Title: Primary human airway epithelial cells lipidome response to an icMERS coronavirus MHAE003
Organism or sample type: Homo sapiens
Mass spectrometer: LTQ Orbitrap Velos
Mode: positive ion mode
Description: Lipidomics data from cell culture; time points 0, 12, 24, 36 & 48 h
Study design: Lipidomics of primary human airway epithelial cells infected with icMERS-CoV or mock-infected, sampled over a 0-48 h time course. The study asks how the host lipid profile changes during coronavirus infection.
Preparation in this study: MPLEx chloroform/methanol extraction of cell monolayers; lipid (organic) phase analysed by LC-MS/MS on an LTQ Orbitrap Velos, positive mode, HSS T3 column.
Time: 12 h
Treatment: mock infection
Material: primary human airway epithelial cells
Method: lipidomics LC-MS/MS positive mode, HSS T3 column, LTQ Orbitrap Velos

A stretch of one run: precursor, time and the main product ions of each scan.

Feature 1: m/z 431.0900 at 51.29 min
341.1777	17
342.1838	15
343.1674	100
344.1503	3
361.0163	4

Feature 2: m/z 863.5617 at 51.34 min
317.3838	8
528.5775	7
540.2451	7
542.4371	8
555.5742	10
556.5538	10
581.6042	6
603.7526	100
607.5972	15
633.7961	7
647.7122	16
678.7325	16
679.7285	18
680.6517	14
690.3058	18
703.9547	7
718.9818	9
731.8785	13
732.7697	63
746.7933	7
748.5292	9
750.7549	12
751.6979	8
761.8129	7
790.5580	8
801.9877	10
803.8401	8
804.9409	10
805.9392	25
814.6880	11
828.1127	6
829.9679	8
832.8035	7
845.1846	24
845.9269	85
847.0090	21

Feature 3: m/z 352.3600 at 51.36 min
84.1104	11
309.1799	100
334.4131	18
335.3702	7

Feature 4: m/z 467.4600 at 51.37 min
407.6696	7
448.6779	96
449.7216	100
450.4220	43

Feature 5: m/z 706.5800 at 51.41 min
184.0733	100
185.0769	27
186.0776	20

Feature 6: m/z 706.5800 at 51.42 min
184.1816	100
185.1551	32
186.1617	15
687.8103	17
688.8331	5

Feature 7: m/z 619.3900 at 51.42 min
451.2026	14
507.2653	100
563.3273	19

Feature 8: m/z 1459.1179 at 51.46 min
703.7675	54
756.7542	83
770.7695	8
939.2101	9
939.8689	100

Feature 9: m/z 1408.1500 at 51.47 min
703.8143	88
704.7870	100
705.7693	23
717.8065	3
718.8203	4
886.8950	55
887.9003	75
888.8809	20

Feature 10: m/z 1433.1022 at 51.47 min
703.7787	54
730.7477	76
744.8597	9
913.8309	100

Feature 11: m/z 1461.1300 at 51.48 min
703.8108	43
704.8286	44
705.8069	8
730.7896	9
731.8206	3
756.7950	58
757.7939	70
758.7873	17
770.8071	6
771.8252	6
939.8884	66
940.8988	100
941.8851	27

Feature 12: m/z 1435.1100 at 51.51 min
703.7778	46
704.7556	51
705.7435	11
718.8557	3
730.7466	53
731.7316	70
732.7374	17
744.7483	6
745.7841	8
913.8253	71
914.8419	100
915.8331	30

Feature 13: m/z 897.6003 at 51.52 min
227.2847	9
263.8560	12
294.1672	13
424.5093	14
461.8229	8
500.7009	11
506.6916	11
516.6940	15
528.9777	19
559.5717	9
584.9418	26
604.8668	21
628.8337	10
630.4670	7
681.7198	14
688.7117	13
703.8423	34
712.8583	11
714.9879	8
715.8229	7
756.8279	75
758.1351	10
766.8969	17
780.8224	11
785.0170	45
785.9521	22
796.1387	9
811.2194	13
821.9618	21
837.9055	24
839.0605	23
861.1393	9
861.9210	14
866.0729	17
879.9747	100
880.8892	18

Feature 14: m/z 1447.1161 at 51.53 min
703.8086	50
717.8694	3
744.7942	69
758.8612	7
927.8812	100

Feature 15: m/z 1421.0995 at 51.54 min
703.7321	54
718.0491	6
718.7729	72
732.7559	8
901.8207	100
902.5184	4

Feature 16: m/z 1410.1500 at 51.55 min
124.9997	5
184.0731	100
185.0767	21
186.0773	12

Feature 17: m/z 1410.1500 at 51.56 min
703.7963	40
704.7979	99
705.7782	100
706.7400	57
707.8077	8
718.8381	4
719.8488	4
886.9064	12
887.8876	52
888.8949	79
889.8698	60
890.8779	12

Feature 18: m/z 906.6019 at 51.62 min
210.2531	30
221.2440	38
281.1569	20
355.2535	27
413.2100	22
429.2834	78
473.4512	27
496.6994	20
502.6110	24
533.6151	19
564.5358	19
578.6096	16
595.5621	44
601.7413	49
603.7701	27
606.0266	18
629.7052	20
646.7999	44
652.7062	22
662.8698	18
681.7874	24
705.0726	24
706.0382	17
714.7120	47
744.3015	20
764.7480	45
789.7760	30
809.1183	23
810.5337	24
816.8889	34
836.5306	37
846.9224	35
888.3252	100
889.1473	40
894.7246	17
897.3271	42

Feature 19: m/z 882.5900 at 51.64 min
290.2075	12
297.3470	6
308.2634	21
309.3509	21
490.0211	7
512.7891	7
532.7327	7
575.8918	21
621.7429	10
624.6340	9
626.1695	8
627.7877	8
638.8276	10
639.8300	8
650.9672	6
662.9482	7
694.9666	8
716.9875	14
722.7448	6
743.0074	12
751.9832	9
769.8572	10
770.8717	8
792.6232	9
797.9139	7
810.8569	6
822.8812	12
823.9982	12
824.9230	16
826.9960	7
837.0150	8
847.1001	8
848.8536	10
851.0493	22
864.9370	100
866.1022	23

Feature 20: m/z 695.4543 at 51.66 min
184.1314	5
363.3890	3
419.4004	8
475.4396	28
533.5369	4
570.7609	5
583.5906	13
611.6404	14
621.7558	8
635.8215	4
636.7352	5
637.7631	4
638.9642	9
639.6066	100
647.6885	38
676.9321	10
677.7455	32
678.6948	5

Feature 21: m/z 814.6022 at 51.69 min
184.1706	32
629.6874	100
756.7167	16
796.9802	10
798.1156	6
803.4062	4

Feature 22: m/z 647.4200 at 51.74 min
479.2339	6
535.2964	53
591.3591	100
647.4214	87

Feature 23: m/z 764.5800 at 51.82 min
577.7766	10
578.7937	20
579.7620	100
623.7932	6
706.8214	19
746.7390	4

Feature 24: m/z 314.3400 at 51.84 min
71.0942	21
84.0350	26
95.0804	70
135.1103	20
146.8671	30
150.9127	23
152.1068	19
165.1745	25
177.1557	27
200.1172	52
206.1874	100
211.0396	46
213.2646	55
240.1144	41
246.8707	62
278.3242	56
286.2955	71
298.8313	72

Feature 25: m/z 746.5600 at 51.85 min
184.1262	100
185.0955	25
186.1173	6
686.5994	5
687.6611	8
728.7987	6

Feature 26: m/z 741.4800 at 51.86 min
129.0538	3
146.9823	3
162.9556	32
184.0731	100
185.0771	10
283.2629	5
309.2787	3
377.2704	4
378.2674	3
536.4776	4
558.4626	11
682.4550	57

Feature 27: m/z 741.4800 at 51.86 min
184.1008	13
377.4263	6
378.3958	6
500.5268	3
558.7001	5
600.6995	6
649.6326	3
681.6871	13
682.6505	100
683.6798	3
722.7786	6
723.7937	13
724.6289	3

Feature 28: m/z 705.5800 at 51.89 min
184.0730	100
185.0766	25
186.0771	12

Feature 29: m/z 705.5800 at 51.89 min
184.1317	100
185.0816	31
186.0801	8
686.8013	5
687.8099	16

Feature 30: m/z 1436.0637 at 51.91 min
706.7407	87
707.7281	32
720.7672	12
721.8511	4
730.7482	100
731.7484	36
744.7848	13
745.7789	5
889.7838	4
913.9282	5
914.8915	3
1377.3873	5
1378.3264	4

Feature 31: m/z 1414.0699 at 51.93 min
706.7793	85
707.7858	100
708.7775	23
720.7876	13
721.8048	16
722.8114	4
889.8768	4
890.8971	7
1354.3640	4

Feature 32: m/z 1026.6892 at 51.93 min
522.7018	20
540.6833	100
701.6741	3
702.8323	21
864.2013	10
864.9060	40
1009.0864	5

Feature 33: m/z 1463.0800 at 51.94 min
706.7480	86
707.7444	29
720.7855	15
721.8377	5
731.8226	4
732.7711	3
756.7870	100
757.7819	37
770.7775	15
771.7965	5
889.8894	4
939.8367	6
1403.3906	4
1404.3712	4

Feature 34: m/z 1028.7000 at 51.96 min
522.6887	15
523.7744	26
524.6715	17
540.6967	64
541.7031	100
542.7121	79
702.8075	6
703.7791	22
704.8317	26
864.8264	5
865.6788	14
866.8004	75
916.0947	3
917.2203	6
1011.0748	12

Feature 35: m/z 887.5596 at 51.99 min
130.9406	8
155.1794	7
184.0728	100
185.0793	9
271.2948	8
283.0183	22
287.2379	15
316.1677	7
341.3038	41
659.8775	8
706.5017	7

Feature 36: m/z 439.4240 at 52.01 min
98.1020	5
115.1135	100
140.1204	8
153.2016	14
171.2157	74
185.1800	63
199.2289	4
200.1959	35
201.1986	4
383.4042	7

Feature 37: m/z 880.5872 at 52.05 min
310.3729	100
504.6920	10
511.7035	7
556.7103	12
575.8077	9
577.6079	7
585.8085	8
601.7673	11
603.9502	19
608.8104	7
611.8253	12
616.6115	8
620.8761	16
625.7870	14
676.9502	8
695.8473	21
720.6434	12
721.7019	8
728.9099	7
741.8654	11
743.8566	8
748.8514	8
759.8848	11
768.8623	10
772.2264	10
804.9261	7
806.4758	9
820.5065	16
822.1322	10
823.9348	25
825.7407	8
845.1045	8
849.0610	9
862.1670	17
863.0211	88
864.0685	12

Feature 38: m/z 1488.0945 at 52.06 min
706.7614	83
707.7704	5
720.8217	14
730.7800	4
731.8879	5
756.8523	4
757.8138	5
782.1372	7
782.8512	100
783.7977	3
796.8390	16
889.9243	4
965.9041	7
1429.4714	6

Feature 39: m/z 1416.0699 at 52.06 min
124.9998	8
184.0731	100
185.0768	21
186.0774	11

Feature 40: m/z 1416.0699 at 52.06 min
706.8509	42
707.8175	94
708.7806	100
709.7729	49
710.7911	7
720.8102	6
721.8046	13
722.8075	16
723.8086	9
890.8773	5
891.8766	7
892.8945	5
1356.4081	5
